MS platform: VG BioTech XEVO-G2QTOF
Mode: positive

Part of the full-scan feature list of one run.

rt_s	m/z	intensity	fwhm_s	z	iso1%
352	611.171	7.5e1	5	-	-
353	493.196	8.2e1	7	-	-
356	494.190	5.3e1	3	-	-
357	609.162	2.8e2	2	-	-
357	611.149	2.0e1	5	-	-
357	609.134	7.4e1	2	-	-
375	511.192	4.8e2	3	-	-
376	676.227	1.5e2	2	-	-
376	675.244	3.0e2	2	-	-
376	164.039	1.5e2	3	-	-
376	494.198	1.0e2	1	-	-
376	164.035	2.0e2	4	-	-
376	674.226	1.1e3	3	-	-
376	513.213	4.3e1	1	-	-
376	164.045	6.6e1	4	-	-
377	569.201	2.7e1	1	-	-
387	674.229	9.6e1	2	-	-
462	451.172	9.6e1	2	-	-
462	387.166	5.2e1	1	-	-
463	475.173	1.2e2	2	-	-
463	494.184	2.1e2	3	-	-
464	511.197	9.4e2	4	1	36
464	171.080	6.6e1	3	-	-
464	494.172	8.5e1	1	-	-
464	493.188	5.3e2	3	-	-
465	494.191	8.7e1	2	-	-
654	95.086	3.0e1	10	-	-
657	83.082	7.1e1	4	-	-
674	142.118	1.2e2	6	-	-
675	111.078	6.3e1	7	-	-
681	142.122	2.3e2	7	-	-
681	101.069	4.7e1	6	-	-
689	101.073	2.7e1	4	-	-
700	111.079	6.5e1	6	-	-
701	142.123	2.6e2	11	-	-
705	142.128	1.1e2	9	-	-
707	142.120	1.8e2	5	-	-
714	338.334	2.7e2	2	-	-
719	142.122	1.6e2	5	-	-
743	101.070	4.0e1	6	-	-
765	101.071	5.7e1	7	-	-
766	142.122	3.1e2	5	-	-
773	111.019	9.9e1	5	-	-
791	96.960	4.3e1	5	-	-
795	97.969	6.4e1	10	-	-
807	97.967	5.4e1	5	-	-
847	97.967	4.2e1	8	-	-
